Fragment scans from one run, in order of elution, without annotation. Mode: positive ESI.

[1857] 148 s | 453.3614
strong (>30%): 434.3577 453.3563 435.3483
medium (5-30%): 322.2672 184.0777 125.0035 136.0624 209.1691 340.2783 434.2025
weak (<5%): 86.1003 122.8866 130.1687 137.0675

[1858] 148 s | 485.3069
strong (>30%): 313.2860
medium (5-30%): 136.0607 147.0850 453.3653 98.9861 148.0872 155.0105 60.9805 106.9071 127.8923 142.9169 156.0586 178.0586 192.0056

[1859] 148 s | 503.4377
strong (>30%): 122.0778 313.2860 85.0304 109.1023 121.1000 251.1287 379.4624 382.2682
medium (5-30%): 60.0861 60.9926 67.0600 81.0466 83.0835 92.0618

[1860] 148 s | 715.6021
strong (>30%): 184.0777 503.4308 532.4664 656.4644
medium (5-30%): 40.0207 125.0192 169.8112 184.8317 221.8476 328.6664 337.2570 383.3185 386.6523 390.3448

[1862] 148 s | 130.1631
strong (>30%): 77.0410 103.0595 41.0415 57.0702 70.0737 84.0508 105.0464 128.0526
medium (5-30%): 53.0416 55.0062 56.0524 61.9002 82.0350 83.0667

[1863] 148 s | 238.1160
strong (>30%): 120.0827
medium (5-30%): 103.0566 87.0469
weak (<5%): 57.0745 77.0447 93.0730 101.0676 125.0755 126.0756 130.0643 136.0621

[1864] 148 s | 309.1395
strong (>30%): 136.0654 128.0558
medium (5-30%): 174.0621 59.0642 100.0444 120.0873 177.1125 87.0285 91.0557 164.0569

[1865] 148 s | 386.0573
strong (>30%): 136.0670 85.0289
medium (5-30%): 327.2685
weak (<5%): 60.0816 144.1036

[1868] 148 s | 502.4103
strong (>30%): 502.4055 85.0302
medium (5-30%): 462.3859 122.0776 144.1053 60.0827 95.0932 135.1195 313.2829 381.2789 459.2243 81.0730 119.0930 121.1044

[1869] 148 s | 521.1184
strong (>30%): 136.0654

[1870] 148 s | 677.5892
strong (>30%): 184.0774
medium (5-30%): 677.5833 136.0654

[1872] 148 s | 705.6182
strong (>30%): 184.0812
medium (5-30%): 705.6077 185.0836

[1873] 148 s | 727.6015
strong (>30%): 727.6041 184.0755 705.6301
medium (5-30%): 185.0817 668.5485 86.0975 125.0048 544.5220 54.0328 85.0302 98.9692 135.8442 146.9927 228.2053

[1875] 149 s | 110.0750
strong (>30%): 56.0545 83.0616
medium (5-30%): 43.9815 65.0202 66.0384 82.0528 84.0044 102.0987 42.9328 46.9827 48.9222 59.0890 61.9854 62.9830

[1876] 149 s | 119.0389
strong (>30%): 92.0265 65.0145 119.0362 59.0512
medium (5-30%): 40.0206 41.0388 60.0457 67.0299 77.0138 91.0557 42.0369 47.9841 53.0191 78.0471

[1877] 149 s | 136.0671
strong (>30%): 119.0393 136.0670
medium (5-30%): 92.0279 94.0436 67.0311

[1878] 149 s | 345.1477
strong (>30%): 119.0393 136.0654
medium (5-30%): 92.0265 67.0311
weak (<5%): 94.0449

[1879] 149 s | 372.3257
strong (>30%): 85.0302
medium (5-30%): 372.3229 313.2531 60.0816
weak (<5%): 144.1103 211.2122

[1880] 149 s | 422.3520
strong (>30%): 422.3503
medium (5-30%): 86.0975 184.0831 85.0328 372.3175 60.0838 125.0095 136.0670 313.2531 142.1063 179.1212 191.9313 212.1180 229.1319

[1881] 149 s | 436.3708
strong (>30%): 436.3685
medium (5-30%): 125.0017 184.0812 86.1001
weak (<5%): 60.0849 422.3445 166.0683 185.0836 71.0749 127.0067 136.0719 166.9388 393.2175

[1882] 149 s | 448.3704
strong (>30%): 436.3744 448.3720
medium (5-30%): 86.0988 184.0812 125.0048 60.0827 85.0302 136.0637 98.9915 109.1050 133.1046 245.2347

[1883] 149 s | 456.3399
strong (>30%): 397.2632
medium (5-30%): 85.0328 448.3660 86.0988 125.0048 146.9807 184.0793

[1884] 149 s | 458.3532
strong (>30%): 399.2741 136.0654
medium (5-30%): 86.1001 166.0737 355.1673 397.2744 456.4337 42.9927 72.9832 85.0328 96.0301 103.0795 112.8909 129.9986

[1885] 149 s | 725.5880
strong (>30%): 666.5006 542.5037
medium (5-30%): 458.3574 184.0831 399.2910 531.9175 86.0936 110.0244 122.1630 123.9042 136.8698 141.0962 143.0830 146.9807

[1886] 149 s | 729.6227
strong (>30%): 184.0793 725.5850 666.5042
medium (5-30%): 542.5201 670.4576 45.0287 85.0678 86.1014 92.9632 100.9136 104.1094 104.9557 125.0001 146.9875

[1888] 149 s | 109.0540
strong (>30%): 94.0642 41.0397 43.0342 55.0313 82.0581 50.0413 51.9714 53.0007 53.9864 56.9493 62.9262 66.0453 67.0300 67.9606

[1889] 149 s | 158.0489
strong (>30%): 130.0693
medium (5-30%): 77.0398 103.0582 41.0397 98.9735 54.9865 57.0724 115.0560

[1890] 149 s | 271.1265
strong (>30%): 136.0639

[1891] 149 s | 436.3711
strong (>30%): 436.3721 86.0990
medium (5-30%): 125.0034 184.0796 136.0672
weak (<5%): 60.0850 71.0774 166.0704 186.0794

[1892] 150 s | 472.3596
strong (>30%): 436.3750
medium (5-30%): 472.3611 184.0796 86.1003 85.0278 60.0817 105.0739 125.0019 131.0826 135.1230 136.0705 182.0886 413.2906

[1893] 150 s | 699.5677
strong (>30%): 640.5029 472.3672 184.0815 359.3942
medium (5-30%): 76.0782 85.0304 86.0950 136.9358 137.0510 250.1519 253.7254 260.9940 447.3466 516.5155

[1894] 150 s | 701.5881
strong (>30%): 184.0815
medium (5-30%): 701.5865

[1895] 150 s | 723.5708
strong (>30%): 723.5811
medium (5-30%): 664.4895 184.0777 701.5865 540.4933
weak (<5%): 86.0964 607.4053 158.9352 173.9030 178.8583 182.8670 192.0270 204.0020 210.9431

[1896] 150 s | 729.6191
strong (>30%): 184.0796 729.6196
medium (5-30%): 723.6000

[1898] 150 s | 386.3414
strong (>30%): 85.0304 136.0639
medium (5-30%): 386.3427 327.2639 60.0839 95.0892 144.1122

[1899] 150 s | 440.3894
strong (>30%): 85.0317 136.0689 60.0828 279.2761 386.3400
medium (5-30%): 57.0714 116.9040 124.1392 127.1147 257.1305 260.1478 289.8514 327.2563 347.1985

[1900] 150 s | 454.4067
strong (>30%): 454.4041 85.0291
medium (5-30%): 60.0806 436.3369 395.2412 440.3827 97.0673 113.1391 135.1213 136.0656 269.1808 283.2144 293.3047 323.2618

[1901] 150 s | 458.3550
strong (>30%): 399.2776 458.3611
medium (5-30%): 136.0672 454.4250 86.0977 109.1022
weak (<5%): 60.0785 75.9312 85.0291 96.9220 102.0932 111.1256 114.8451 146.9861

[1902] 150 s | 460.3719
strong (>30%): 136.0672 125.0050 399.2747 458.3611 86.0990 375.1818
medium (5-30%): 71.0726 96.9248 133.1000 154.0304 154.1525 158.0417 184.0891 256.9908

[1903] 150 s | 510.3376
strong (>30%): 184.0815
medium (5-30%): 104.1110 136.0672 240.1079 460.3521 43.9229 72.0833 87.1034 111.0811 152.8206 175.1023 186.0928 224.2150 282.0850

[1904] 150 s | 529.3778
strong (>30%): 122.0747 408.3030
weak (<5%): 81.0466 126.0395 277.9530 394.3113 470.2803 483.3191 510.3981

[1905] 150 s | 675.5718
strong (>30%): 184.0777
medium (5-30%): 675.5665 122.0762
weak (<5%): 408.3116

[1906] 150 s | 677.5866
strong (>30%): 184.0796
medium (5-30%): 677.5844

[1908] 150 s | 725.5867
strong (>30%): 725.5823 666.5089
medium (5-30%): 184.0796 703.6018 542.5144
weak (<5%): 86.1016 125.0050 146.9895 264.9869 451.4580 678.1075 685.5938 723.3430

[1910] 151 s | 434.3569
strong (>30%): 434.3571
medium (5-30%): 125.0033 184.0794 86.0989
weak (<5%): 60.0806 71.0749 166.0684

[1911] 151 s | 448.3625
strong (>30%): 434.3542 448.3692
medium (5-30%): 85.0316 125.0033 184.0794 86.0989 60.0828 81.0718 121.1013
weak (<5%): 93.0717

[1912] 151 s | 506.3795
strong (>30%): 506.3827 104.1109
medium (5-30%): 240.1054 448.3603 181.0318
weak (<5%): 86.0963 184.0775 125.0033 136.0704 92.8833 98.9175 182.8269 273.1192 306.1453

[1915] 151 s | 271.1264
strong (>30%): 136.0654

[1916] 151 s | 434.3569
strong (>30%): 434.3571
medium (5-30%): 86.0976 125.0033 184.0794
weak (<5%): 60.0806 166.0684 71.0749

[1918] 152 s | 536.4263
strong (>30%): 536.4261 281.0612 508.3961 147.0694
medium (5-30%): 415.0577 503.1211 184.0775 104.1094 341.0274 326.9763 73.0481 221.0944 223.0672
weak (<5%): 240.1033

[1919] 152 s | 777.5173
strong (>30%): 777.5204
medium (5-30%): 184.0775 536.4196 456.3559 107.0218 171.8167 312.1597 393.2818 415.0348 424.4209 428.2280 441.8758 503.1400 574.5786

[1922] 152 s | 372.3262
strong (>30%): 85.0303
medium (5-30%): 372.3259 113.0373 60.0817 313.2483 144.1054

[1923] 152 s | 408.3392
strong (>30%): 408.3396 125.0049 86.0976 184.0813
medium (5-30%): 60.0817 85.0303 372.3313
weak (<5%): 71.0749 136.0671 166.0648 211.2185 98.9874 313.2583 144.1071

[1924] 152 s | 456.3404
strong (>30%): 397.2663
medium (5-30%): 456.3380 86.0976 408.3481
weak (<5%): 146.9911

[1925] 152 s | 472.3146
strong (>30%): 397.2579 456.3410 86.0963
medium (5-30%): 472.3210 136.0671 350.7424 413.2474 458.9868 43.0664 48.0484 97.0132 105.0004 146.9808 157.0872

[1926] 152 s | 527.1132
strong (>30%): 395.0732
medium (5-30%): 136.0704 283.0391 150.9862 211.0123 223.0169 235.0109 263.0161 292.0446 301.0399 527.1122 141.1548 150.0706 166.2151

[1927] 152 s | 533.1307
strong (>30%): 289.0502
medium (5-30%): 87.9804
weak (<5%): 246.0454 474.2686

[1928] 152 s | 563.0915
strong (>30%): 395.0676 527.1155 319.0079 283.0368
medium (5-30%): 289.0526 193.0174 211.0143 223.0190 263.0275 301.0423 337.0218 370.0542 394.0627 545.0997

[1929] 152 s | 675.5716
strong (>30%): 184.0775
medium (5-30%): 675.5696
weak (<5%): 395.0593

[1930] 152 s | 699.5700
strong (>30%): 184.0775 640.4881 516.4832
medium (5-30%): 386.1656 675.5842 697.4155 86.0924 148.0391 178.1878 185.8895 201.7639 261.0301 274.0211 295.0520

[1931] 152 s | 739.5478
strong (>30%): 739.5529 680.4622
medium (5-30%): 699.5735 86.0989 516.4991 640.4916 256.8869 456.3380 556.4620 682.6489
weak (<5%): 180.1027 184.0699 187.8799 200.8148

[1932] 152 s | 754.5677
strong (>30%): 754.5680
medium (5-30%): 695.4906 739.5414 680.4732 571.4938
weak (<5%): 184.0775 556.5084 146.9859 176.9107 510.2929 549.5185 696.5399 736.4070 102.8827

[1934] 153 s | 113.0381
strong (>30%): 96.0123 70.0314 68.0150
medium (5-30%): 42.0360 113.0373 40.0198 95.0234 43.0213 53.0068 67.0311 80.0526

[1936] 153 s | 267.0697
strong (>30%): 113.0403
medium (5-30%): 70.0291 96.0081 135.0167
weak (<5%): 57.0352 95.0247 196.9718

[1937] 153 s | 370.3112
strong (>30%): 85.0303
medium (5-30%): 370.3111 60.0828 69.0715 109.1036 135.1212 144.1071 157.0590 179.8048 311.2393

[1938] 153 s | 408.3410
strong (>30%): 408.3368 125.0049
medium (5-30%): 86.0963 184.0832 60.0817
weak (<5%): 71.0773 98.9846

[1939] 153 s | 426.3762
strong (>30%): 85.0316 426.3747
medium (5-30%): 60.0828 367.2964 408.3396
weak (<5%): 144.1087

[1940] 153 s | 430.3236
strong (>30%): 426.3747 371.2474 85.0316
medium (5-30%): 86.0989 83.0860 367.2991 52.0058 60.0817 136.0655 269.1805 403.0632

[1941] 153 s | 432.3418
strong (>30%): 432.3415
medium (5-30%): 184.0813 86.1002 125.0018 60.0871 89.0606 371.2528
weak (<5%): 55.0542 277.1240 319.0079 430.3188 42.0524 53.9812 69.0715

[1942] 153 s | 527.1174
strong (>30%): 432.3415 395.0676 283.0320
medium (5-30%): 223.0127 86.1002 211.0082 263.0229 461.0606 522.8264 125.0065 136.0638 137.0607 146.0928 150.9965

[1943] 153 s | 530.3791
strong (>30%): 471.3106 530.3729
medium (5-30%): 86.0976 136.0638 149.0291 487.2505

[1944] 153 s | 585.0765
strong (>30%): 417.0529 549.0969 471.2984
medium (5-30%): 530.3793 416.0576 96.9247 341.0015 285.0192 305.0128 374.0336 395.0453 527.1090
weak (<5%): 112.8999 136.0622

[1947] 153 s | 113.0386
strong (>30%): 70.0312 96.0121
medium (5-30%): 40.0206 68.0149 42.0359 43.0202 113.0401 95.0259
weak (<5%): 44.0141

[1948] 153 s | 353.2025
strong (>30%): 275.2245
medium (5-30%): 70.0312 96.0079
weak (<5%): 136.0652

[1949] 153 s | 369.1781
strong (>30%): 275.2222
medium (5-30%): 227.1340 268.7236 45.0353 50.9379 56.0302 60.0783 80.9527 90.1046 109.9137 131.0725 136.0684 158.8673 200.2193

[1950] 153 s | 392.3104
strong (>30%): 44.0504 136.0652
medium (5-30%): 257.1161 149.0305 85.0275 125.0753 142.0274 150.0306 59.0630 71.0878 86.0948 91.0583 98.8963 140.0313

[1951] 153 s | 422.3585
strong (>30%): 422.3524
medium (5-30%): 125.0046 184.0790 86.1000 60.0826
weak (<5%): 98.9858 166.0698 71.0795 179.1078

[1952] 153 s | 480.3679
strong (>30%): 480.3653
medium (5-30%): 104.1106 184.0771 308.3075 422.3582 86.0974 240.1093 125.0046
weak (<5%): 181.0332 166.0698 44.0495 60.0815 297.1601

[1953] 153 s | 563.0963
strong (>30%): 395.0695 480.3622 527.1174 319.0172
medium (5-30%): 283.0385 263.0109 223.0101 394.0701 64.0491 104.1149 150.9875 337.0236 355.0396 462.3398

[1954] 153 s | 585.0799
strong (>30%): 417.0405 549.0989 340.9930 416.0509
medium (5-30%): 284.9995 374.0436 395.0695 527.1110 96.9231 208.9570 283.0290 297.9868 319.0122 450.9879

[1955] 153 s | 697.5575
strong (>30%): 697.5475 638.4716
medium (5-30%): 514.4813 86.1013 96.9245 417.0491 549.1088 691.0560
weak (<5%): 65.9766 79.0421 100.1272 105.9282 142.8341 150.8494

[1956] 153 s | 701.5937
strong (>30%): 184.0809
medium (5-30%): 701.5917

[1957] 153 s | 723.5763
strong (>30%): 723.5750 184.0790 664.5018 701.5917
medium (5-30%): 540.4981
weak (<5%): 86.0987 683.5766

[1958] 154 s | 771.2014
strong (>30%): 527.1143 723.5788 664.4982
medium (5-30%): 395.0751 540.4981 545.1411
weak (<5%): 279.9661 283.0266 482.8017 490.9386

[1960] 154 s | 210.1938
strong (>30%): 59.0511 88.0790 70.0418 82.0654 123.0139 150.0633
medium (5-30%): 42.0323 57.0361 67.0574 69.0725 74.9325 81.0741 84.0828 87.0493

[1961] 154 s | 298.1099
strong (>30%): 136.0652
medium (5-30%): 61.0110 75.0262 123.0825

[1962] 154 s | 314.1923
strong (>30%): 268.1848 136.0619 137.0489 234.1924 251.1523
medium (5-30%): 51.0553 55.0478 67.0505 68.9289 80.9514 83.0909 92.0574 93.0728 94.0857

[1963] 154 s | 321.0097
strong (>30%): 150.9858 113.0401 83.0871 110.9801 169.0003
medium (5-30%): 77.0421 133.0720 135.1111 136.0635 149.9928 159.9924 184.8291 214.8672 271.7430

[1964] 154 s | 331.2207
strong (>30%): 210.1919 268.1848
medium (5-30%): 286.1942 251.1568 314.1885 97.0144 81.0729 95.0875 137.0456 285.2108 225.1348
weak (<5%): 76.0228 107.0885 132.0122

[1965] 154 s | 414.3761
strong (>30%): 210.1940 268.1824 85.0327 414.3728
medium (5-30%): 251.1546 286.1966 279.0991 314.1960 95.0889 136.0668 137.0439 173.1342 234.1902 285.2084

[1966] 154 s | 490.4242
strong (>30%): 490.4187
medium (5-30%): 184.0790 414.3728 86.0987 125.0093 136.0668 279.1061
weak (<5%): 41.0378 60.0783 69.9207 85.0236 100.0611 101.9453 134.0563

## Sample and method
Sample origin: Homo sapiens
Acquired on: ABI Sciex 6600 TripleTOF
Study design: Untargeted metabolomics of MCF-7 breast cancer cells comparing control cells with YEATS4 knockdown cells. The study tests how this histone crotonylation reader affects fatty acid metabolism. Pooled QC samples were also run.
Genotype: YEATS7 knockdown
Strain: MCF-7
Material: breast cancer cells
This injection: chromatography: Reversed phase; ACQUITY UPLC BEH Amide (100 x 2.1mm,1.7um); sample source: MCF-7 cell
Study: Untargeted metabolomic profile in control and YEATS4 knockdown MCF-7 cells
